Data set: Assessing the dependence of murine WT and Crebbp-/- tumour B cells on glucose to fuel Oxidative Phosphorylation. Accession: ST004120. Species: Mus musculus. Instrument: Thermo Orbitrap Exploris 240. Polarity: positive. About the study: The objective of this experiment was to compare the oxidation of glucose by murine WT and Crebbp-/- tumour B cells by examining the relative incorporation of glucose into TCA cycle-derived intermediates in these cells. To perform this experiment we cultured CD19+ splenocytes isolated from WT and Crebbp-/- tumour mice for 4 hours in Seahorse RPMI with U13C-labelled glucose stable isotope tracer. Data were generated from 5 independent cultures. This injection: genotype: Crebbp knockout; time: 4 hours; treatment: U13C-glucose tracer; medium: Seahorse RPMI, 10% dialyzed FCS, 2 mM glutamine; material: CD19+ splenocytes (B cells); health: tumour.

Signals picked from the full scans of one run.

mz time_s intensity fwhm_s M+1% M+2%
705.796 587 1.0e5 7 - -
741.904 587 9.3e4 17 - -
647.937 587 5.2e4 20 66 -
529.985 588 5.5e5 19 12 11
618.199 588 3.5e5 34 - -
570.999 588 2.2e5 18 21 -
215.094 588 2.2e5 61 - -
725.926 588 1.7e5 19 34 -
618.575 588 1.1e5 15 - -
724.108 588 6.4e4 16 - -
586.977 588 6.1e4 22 - -
747.908 588 6.0e4 19 - -
242.642 589 9.2e5 10 19 -
214.099 589 4.7e5 323 - -
618.324 589 2.9e5 24 - -
534.989 589 1.4e5 16 35 -
730.942 589 6.9e4 19 - -
567.970 589 6.1e4 20 - -
165.102 589 5.7e4 117 - -
529.973 590 2.7e5 19 21 -
706.656 590 1.2e5 22 - -
212.107 590 1.0e5 15 - -
559.158 590 8.9e4 48 - -
643.927 590 7.5e4 15 - -
484.277 590 6.3e4 10 - -
525.030 590 6.1e4 19 - -
617.698 591 1.2e5 22 - -
212.052 591 8.6e4 9 - -
632.966 591 7.0e4 14 - -
649.945 591 5.5e4 18 - -
297.242 591 5.1e4 165 - -
627.949 592 1.7e5 25 22 -
578.274 592 8.1e4 179 - -
831.031 592 6.9e4 6 - -
706.083 593 3.6e5 30 - -
823.429 593 1.1e5 29 - -
136.062 594 5.5e5 26 12 -
617.823 594 3.6e5 29 - -
744.083 594 9.2e4 9 - -
168.069 594 8.6e4 102 - -
380.174 594 5.9e4 69 - -
212.077 594 5.7e4 15 - -
823.596 595 1.2e5 17 - -
370.186 595 5.4e4 122 - -
564.175 595 5.1e4 36 - -
617.948 596 4.8e5 28 - -
118.086 597 7.1e5 93 - -
705.940 597 2.4e5 36 - -
380.858 597 1.1e5 55 - -
212.103 598 3.6e5 9 9 -
706.369 598 2.5e5 26 - -
212.105 598 1.3e5 27 - -
275.935 599 1.5e5 116 - -
199.128 600 9.6e4 49 - -
824.097 600 7.0e4 20 - -
618.450 601 1.5e5 17 - -
706.226 601 2.7e5 38 - -
198.120 602 2.9e5 75 - -
426.007 602 6.9e4 18 - -
831.198 602 6.0e4 14 - -
458.182 602 5.4e4 45 - -
212.089 603 3.9e5 23 - -
706.513 603 1.7e5 16 - -
252.111 603 1.1e5 54 - -
288.144 603 7.4e4 107 - -
409.042 603 6.9e4 16 - -
618.701 603 5.4e4 27 - -
404.026 604 3.1e5 14 11 -
198.112 605 5.4e4 170 - -
247.094 606 2.3e5 70 - -
265.112 606 1.6e5 18 - -
291.082 606 1.1e5 7 - -
823.763 606 1.1e5 27 - -
244.191 607 8.2e4 317 - -
823.930 607 8.1e4 18 - -
238.038 608 5.3e4 5 - -
746.099 610 7.4e4 9 - -
397.165 611 5.2e4 16 - -
706.800 613 8.1e4 32 - -
212.075 613 5.1e4 17 - -
194.085 615 8.7e5 12 - -
613.160 615 1.7e5 8 25 -
170.096 615 6.6e4 206 - -
300.984 615 6.0e4 96 - -
354.867 615 8.3e4 42 - -
206.117 617 9.3e4 37 38 -
185.112 617 9.0e4 16 - -
92.071 619 9.8e4 301 - -
622.195 619 6.2e4 9 - -
489.998 620 5.9e4 51 - -
354.027 621 7.1e4 10 - -
278.910 621 5.7e4 8 - -
142.939 622 1.1e5 11 - -
249.072 622 5.9e4 7 - -
228.196 623 4.3e5 393 - -
621.820 623 1.8e5 27 - -
289.139 623 6.6e4 93 - -
201.112 623 5.5e4 105 - -
276.196 624 3.9e5 395 - -
193.133 624 9.5e4 240 - -
262.898 624 5.5e4 10 - -
779.337 624 5.4e4 17 - -
240.142 625 9.0e4 337 - -
332.054 626 1.2e5 90 - -
142.086 626 6.5e4 45 - -
383.218 628 6.9e5 342 - -
828.090 628 6.8e5 46 - -
621.068 628 2.0e5 24 - -
78.898 628 5.1e4 54 - -
827.923 629 5.3e5 51 - -
243.149 629 5.6e4 153 - -
709.792 630 1.0e6 45 - -
621.194 630 4.6e5 36 73 -
709.648 630 4.2e5 45 - -
828.758 630 1.8e5 42 - -
78.882 630 6.4e4 46 - -
711.081 630 8.7e4 32 - -
621.444 631 6.0e5 41 - -
507.019 631 2.3e5 19 - -
489.992 631 1.4e5 17 - -
828.424 632 4.7e5 51 - -
828.591 632 3.4e5 42 12 -
828.925 632 1.3e5 15 - -
511.975 632 8.4e4 18 - -
710.221 633 1.0e6 42 - -
710.508 633 5.0e5 30 - -
203.150 633 5.0e5 11 12 -
502.003 633 2.7e5 19 14 -
714.811 633 2.4e5 8 - -
484.976 633 1.8e5 17 - -
466.014 633 1.0e5 17 - -
198.622 633 8.6e4 33 - -
117.102 633 5.4e4 78 - -
621.319 634 6.8e5 41 - -
828.257 634 6.4e5 49 8 -
423.183 634 4.7e5 260 - -
827.755 634 2.7e5 21 - -
506.958 634 1.1e5 18 - -
212.138 634 7.2e4 60 - -
444.032 635 4.0e5 20 14 -
449.049 635 1.4e5 16 - -
315.026 635 6.1e4 9 - -
710.365 636 7.3e5 34 8 -
621.570 636 3.8e5 49 - -
710.651 636 2.3e5 25 19 -
710.938 636 1.0e5 16 - -
297.917 637 7.4e4 83 - -
100.078 637 5.6e4 30 - -
779.337 639 1.5e5 4 - -
829.093 639 8.6e4 9 - -
259.957 639 5.5e4 126 - -
212.088 640 3.5e5 15 - -
710.794 640 1.3e5 40 - -
746.553 641 8.0e4 6 - -
779.246 641 7.3e4 15 - -
659.747 641 7.1e4 10 - -
711.225 641 6.7e4 13 - -
780.067 641 5.9e4 16 - -
622.071 642 1.0e5 9 - -
659.826 642 6.4e4 4 - -
612.182 642 6.1e4 46 - -
715.145 643 9.3e4 6 - -
452.013 643 8.9e4 30 - -
779.975 644 5.9e4 22 - -
215.094 645 1.5e5 11 - -
814.148 645 8.6e4 10 - -
425.179 645 5.3e4 83 - -
857.471 646 1.3e5 12 - -
857.371 646 9.6e4 17 - -
486.281 646 7.5e4 106 - -
659.594 647 6.0e4 10 - -
714.977 648 1.5e5 15 - -
779.337 648 1.2e5 17 - -
779.884 649 1.3e5 19 - -
814.057 649 7.0e4 10 - -
857.271 650 9.3e4 14 - -
780.158 650 5.2e4 7 - -
779.792 652 1.6e5 9 - -
177.958 652 1.0e5 214 - -
857.571 652 7.8e4 22 - -
714.476 653 1.7e5 20 - -
188.176 653 1.1e5 76 - -
621.946 653 1.1e5 16 - -
194.085 654 8.6e5 18 - -
715.061 654 1.7e5 12 - -
715.228 654 6.3e4 21 - -
714.643 655 3.2e5 30 - -
779.611 658 2.1e5 8 - -
483.992 658 1.1e5 35 - -
814.239 658 7.6e4 6 - -
315.301 659 5.9e4 152 - -
714.727 660 3.0e5 36 - -
779.975 660 1.1e5 12 - -
369.250 660 1.0e5 11 - -
185.128 660 6.8e4 13 - -
256.890 660 5.5e4 27 - -
714.810 661 2.9e5 12 - -
779.519 661 1.8e5 23 - -
262.907 661 1.4e5 79 - -
715.145 661 1.1e5 6 - -
